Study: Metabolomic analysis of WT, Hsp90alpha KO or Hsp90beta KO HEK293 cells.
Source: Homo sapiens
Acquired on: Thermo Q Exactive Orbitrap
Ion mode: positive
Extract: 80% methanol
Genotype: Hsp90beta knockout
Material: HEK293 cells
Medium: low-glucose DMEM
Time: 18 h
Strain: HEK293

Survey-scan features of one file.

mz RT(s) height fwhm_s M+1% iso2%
83.061 730 3.5e4 7 - -
194.085 731 1.4e5 19 - -
140.082 731 4.5e4 31 - -
247.166 731 4.3e4 130 - -
339.096 731 4.2e4 5 - -
473.139 731 3.3e4 11 - -
628.124 732 1.4e5 12 36 -
824.140 732 1.3e5 11 - -
421.142 732 5.9e4 10 - -
385.127 732 5.7e4 13 - -
168.077 732 4.2e4 324 - -
247.047 732 3.6e4 55 - -
155.118 732 3.2e4 39 - -
282.109 732 2.9e4 18 - -
159.076 732 2.9e4 16 - -
244.093 732 2.8e4 8 - -
329.159 732 2.7e4 107 - -
415.122 733 2.8e5 8 - -
630.131 733 2.2e5 14 - -
631.135 733 2.2e5 12 24 31
247.093 733 1.8e5 11 - -
825.143 733 1.3e5 12 - -
391.147 733 1.2e5 17 - -
484.276 733 1.2e5 14 - -
830.158 733 7.5e4 11 - -
288.065 733 5.1e4 7 - -
125.107 733 4.9e4 324 - -
236.008 733 4.3e4 10 - -
179.064 733 3.1e4 322 - -
302.117 733 3.1e4 8 - -
169.079 733 2.6e4 5 - -
435.059 735 1.0e5 16 - -
618.121 735 6.6e4 13 - -
152.082 735 5.4e4 318 - -
252.110 735 4.5e4 7 - -
621.062 735 4.3e4 12 - -
202.070 735 4.1e4 7 - -
229.227 735 4.0e4 152 - -
218.139 735 2.6e4 177 - -
252.064 736 1.9e5 11 - -
616.045 736 1.4e5 12 - -
636.151 736 8.2e4 10 - -
855.065 736 7.8e4 13 - -
185.092 736 5.0e4 97 - -
202.122 736 4.4e4 326 - -
111.092 736 4.3e4 320 - -
76.076 736 3.9e4 318 - -
860.082 736 3.6e4 6 - -
166.051 736 3.2e4 10 - -
832.037 736 3.0e4 5 - -
611.098 737 2.8e5 16 53 -
619.125 737 2.2e5 14 13 14
335.073 737 2.0e5 14 - -
332.002 737 9.3e4 10 - -
194.103 737 7.1e4 14 - -
526.013 737 6.3e4 8 - -
220.473 737 5.7e4 11 - -
402.101 737 4.8e4 5 - -
841.104 737 4.3e4 8 - -
176.092 737 3.4e4 18 - -
645.959 737 3.4e4 6 - -
136.048 737 3.2e4 22 - -
156.138 737 3.1e4 11 - -
153.102 737 2.8e4 319 - -
209.103 738 2.7e5 12 - -
630.070 738 2.3e5 11 20 -
233.042 738 2.2e5 13 - -
150.086 738 2.1e5 12 - -
405.009 738 2.1e5 14 - -
450.018 738 1.8e5 19 - -
711.082 738 1.4e5 10 - -
712.085 738 1.2e5 10 - -
96.044 738 1.2e5 68 - -
174.086 738 1.2e5 11 - -
208.100 738 1.2e5 11 - -
189.086 738 1.0e5 11 - -
513.099 738 1.0e5 5 - -
310.020 738 9.6e4 11 - -
191.093 738 8.8e4 11 - -
127.039 738 8.0e4 13 - -
141.066 738 7.8e4 362 - -
292.102 738 6.0e4 12 - -
635.087 738 5.8e4 10 - -
717.101 738 5.7e4 7 - -
636.090 738 4.9e4 11 - -
684.255 738 4.9e4 22 - -
190.089 738 3.7e4 10 - -
142.068 738 3.7e4 11 - -
804.041 738 3.7e4 6 - -
156.065 738 3.5e4 10 - -
424.042 738 3.3e4 14 - -
123.092 738 3.2e4 141 - -
161.092 738 3.2e4 56 - -
145.078 738 3.1e4 5 - -
221.077 739 3.1e5 13 10 -
394.127 739 2.2e5 13 16 -
427.052 739 8.6e4 18 - -
245.056 739 8.0e4 49 - -
263.027 739 6.7e4 42 - -
502.126 739 6.0e4 12 - -
410.026 739 5.0e4 17 - -
140.070 739 4.5e4 21 - -
499.116 739 4.1e4 12 - -
98.060 739 3.9e4 93 - -
157.097 739 3.8e4 146 - -
274.092 739 3.7e4 12 - -
455.035 739 3.4e4 40 - -
164.055 739 3.4e4 31 - -
205.118 739 3.3e4 7 - -
117.066 739 3.0e4 163 - -
170.081 739 2.9e4 97 - -
238.059 739 2.8e4 7 - -
408.107 739 2.5e4 8 - -
146.980 741 1.0e5 47 - -
354.071 741 5.0e4 11 - -
150.055 741 3.7e4 57 - -
614.161 741 2.7e4 51 - -
144.982 742 2.5e5 37 - -
529.919 742 1.0e5 21 - -
801.848 742 7.3e4 20 - -
469.106 742 4.6e4 11 - -
373.321 742 3.9e4 317 - -
784.821 742 3.0e4 5 - -
209.059 742 2.9e4 18 - -
220.118 742 2.7e4 171 - -
97.028 742 2.6e4 18 - -
180.102 742 2.3e4 16 - -
116.011 743 2.5e5 27 - -
213.987 743 9.8e4 17 - -
490.891 743 9.0e4 21 - -
703.871 743 7.4e4 22 - -
300.983 743 6.9e4 24 - -
137.046 743 6.2e4 34 - -
203.007 743 4.1e4 33 - -
426.991 743 4.1e4 11 - -
269.976 743 3.0e4 17 - -
354.285 743 2.6e4 160 - -
98.984 744 2.9e5 21 - -
392.914 744 1.6e5 23 - -
294.938 744 1.5e5 23 - -
150.067 744 1.5e5 46 - -
357.933 744 1.4e5 46 - -
311.964 744 1.4e5 22 - -
170.012 744 1.0e5 11 - -
899.824 744 5.5e4 17 - -
449.953 744 4.8e4 20 - -
219.977 744 4.2e4 22 - -
173.056 744 4.1e4 15 - -
127.050 744 4.1e4 81 - -
551.900 744 4.0e4 31 - -
347.024 744 3.4e4 22 - -
507.918 745 1.6e5 18 - -
409.941 745 1.4e5 22 - -
316.961 745 5.7e4 32 - -
531.864 745 4.3e4 35 - -
233.059 745 3.8e4 26 - -
653.785 745 3.5e4 22 - -
638.927 745 3.2e4 17 - -
319.161 745 3.0e4 20 - -
514.836 745 2.9e4 29 - -
127.061 745 2.4e4 96 - -
414.884 747 2.6e5 47 - -
195.977 747 1.2e5 30 - -
605.895 747 1.1e5 22 - -
588.868 747 7.5e4 21 - -
401.060 747 7.0e4 13 - -
328.072 747 4.8e4 14 - -
169.079 747 2.8e4 306 - -
234.098 747 2.7e4 158 - -
318.883 747 2.6e4 20 - -
151.061 747 2.4e4 305 - -
112.050 748 1.3e5 20 - -
373.911 748 9.6e4 51 - -
641.935 748 2.8e4 10 - -
218.032 748 2.3e4 11 - -
146.027 749 3.0e5 16 7 -
336.894 749 3.0e5 30 - -
148.034 749 1.3e5 15 - -
327.069 749 1.2e5 16 - -
353.920 750 1.1e5 34 - -
200.032 750 9.2e4 15 - -
346.040 750 9.1e4 16 - -
300.084 750 5.4e4 15 - -
184.082 750 3.6e4 45 - -
102.131 750 3.2e4 20 - -
396.873 750 2.9e4 36 - -
266.073 752 9.2e4 15 - -
492.008 752 7.5e4 18 - -
451.166 752 6.8e4 15 - -
400.900 752 5.0e4 31 - -
172.097 752 3.9e4 318 - -
202.107 752 3.6e4 31 - -
179.048 752 3.5e4 57 - -
269.072 752 3.3e4 12 - -
278.063 753 9.1e4 21 - -
120.056 753 3.5e4 346 - -
145.049 753 3.3e4 15 - -
351.058 753 2.7e4 21 - -
243.026 754 2.7e5 19 - -
260.053 754 8.2e4 16 - -
